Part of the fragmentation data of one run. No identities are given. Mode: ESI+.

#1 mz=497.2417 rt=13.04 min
90.977 = 100, 123.040 = 10, 138.063 = 7, 158.966 = 76, 165.056 = 6, 194.087 = 5, 195.098 = 6, 197.075 = 9, 207.098 = 9, 209.076 = 5, 226.953 = 45, 237.107 = 5, 251.094 = 7, 253.139 = 5, 277.143 = 6, 293.174 = 8, 295.155 = 7, 309.177 = 5, 355.169 = 5, 365.195 = 5, 369.150 = 5, 495.230 = 5

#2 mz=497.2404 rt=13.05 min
83.064 = 8, 90.977 = 74, 123.042 = 20, 135.042 = 8, 158.964 = 100, 159.965 = 6, 163.072 = 8, 179.070 = 6, 179.106 = 9, 193.086 = 6, 195.101 = 5, 226.952 = 46, 237.111 = 8, 251.126 = 9, 253.105 = 6, 265.107 = 8, 267.123 = 9, 309.131 = 7, 369.232 = 5, 407.182 = 5, 437.242 = 6

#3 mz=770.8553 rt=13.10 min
90.977 = 5, 158.966 = 12, 179.067 = 3, 216.923 = 3, 226.952 = 100, 227.959 = 7, 242.942 = 3, 336.924 = 4, 362.929 = 31, 430.914 = 12, 447.917 = 4, 514.891 = 4, 566.871 = 3

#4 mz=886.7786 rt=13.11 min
90.977 = 5, 132.993 = 5, 158.966 = 20, 159.039 = 6, 200.953 = 13, 216.923 = 7, 226.952 = 100, 294.941 = 7, 325.160 = 5, 336.929 = 13, 342.867 = 12, 344.867 = 5, 352.903 = 18, 378.912 = 7, 410.870 = 10, 412.854 = 9, 420.889 = 17, 430.912 = 10, 478.844 = 15, 488.866 = 8, 490.869 = 5, 505.831 = 5, 540.888 = 6, 546.853 = 9, 548.830 = 5, 614.836 = 12, 828.806 = 6, 870.824 = 5

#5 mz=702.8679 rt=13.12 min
90.978 = 8, 158.965 = 16, 226.952 = 100, 294.941 = 5, 362.928 = 24, 430.911 = 11

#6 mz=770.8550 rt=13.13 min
90.977 = 10, 158.964 = 16, 200.956 = 4, 226.952 = 100, 294.863 = 3, 294.940 = 14, 362.926 = 67, 363.927 = 6, 364.927 = 3, 378.923 = 3, 430.913 = 28, 430.965 = 3, 431.912 = 3, 450.167 = 3, 498.910 = 4, 566.887 = 3

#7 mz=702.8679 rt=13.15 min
90.975 = 5, 158.965 = 11, 226.952 = 100, 227.954 = 5, 294.938 = 7, 362.927 = 24, 430.913 = 12

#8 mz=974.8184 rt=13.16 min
158.964 = 13, 181.083 = 3, 200.956 = 4, 226.952 = 75, 237.116 = 4, 294.942 = 4, 336.932 = 4, 362.927 = 31, 430.914 = 100, 431.922 = 9, 498.902 = 32, 499.895 = 6, 502.931 = 3, 504.868 = 5, 540.888 = 3, 566.885 = 35, 567.890 = 4, 608.874 = 6, 634.872 = 19, 702.863 = 14, 704.881 = 4, 708.820 = 3, 770.833 = 5, 974.804 = 3

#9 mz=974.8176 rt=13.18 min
158.964 = 9, 226.952 = 79, 294.939 = 14, 295.942 = 4, 336.928 = 5, 362.926 = 40, 363.934 = 3, 430.914 = 100, 431.921 = 12, 498.903 = 39, 504.854 = 4, 566.890 = 40, 567.882 = 4, 634.878 = 21, 650.875 = 4, 702.869 = 21, 838.840 = 4

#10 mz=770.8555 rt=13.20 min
90.977 = 4, 158.965 = 13, 226.952 = 100, 227.957 = 5, 294.940 = 6, 362.927 = 42, 363.936 = 3, 430.915 = 26, 498.900 = 7, 566.894 = 4

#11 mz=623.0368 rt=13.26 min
90.976 = 4, 99.998 = 4, 158.966 = 17, 200.953 = 21, 216.922 = 10, 226.953 = 26, 236.909 = 7, 237.110 = 4, 280.896 = 51, 282.893 = 20, 291.933 = 5, 331.959 = 5, 336.931 = 9, 353.954 = 5, 373.968 = 5, 393.970 = 9, 413.978 = 4, 415.970 = 8, 455.990 = 18, 475.993 = 14, 477.987 = 28, 495.997 = 7, 540.003 = 81, 541.018 = 6, 558.016 = 19, 623.032 = 100

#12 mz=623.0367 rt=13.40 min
290.931 = 4, 331.954 = 7, 351.959 = 4, 373.969 = 3, 393.972 = 14, 413.976 = 7, 415.972 = 6, 455.994 = 9, 457.980 = 7, 475.995 = 11, 477.990 = 25, 540.005 = 69, 541.005 = 8, 558.017 = 19, 559.028 = 3, 623.032 = 100

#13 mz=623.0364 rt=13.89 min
331.956 = 6, 351.961 = 5, 393.970 = 14, 395.966 = 4, 413.981 = 7, 415.975 = 9, 455.989 = 11, 457.985 = 4, 475.995 = 18, 477.990 = 28, 540.007 = 82, 541.009 = 12, 558.016 = 26, 623.033 = 100

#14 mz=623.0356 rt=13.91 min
289.945 = 4, 290.931 = 3, 331.954 = 8, 351.959 = 4, 393.974 = 14, 413.979 = 8, 415.972 = 7, 416.964 = 3, 455.986 = 11, 457.986 = 4, 475.996 = 12, 477.990 = 27, 540.006 = 86, 541.006 = 6, 558.016 = 19, 623.032 = 100

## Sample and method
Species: Homo sapiens
Mass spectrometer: maXis
This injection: clinical group: Crohn's disease; material: feces
Title: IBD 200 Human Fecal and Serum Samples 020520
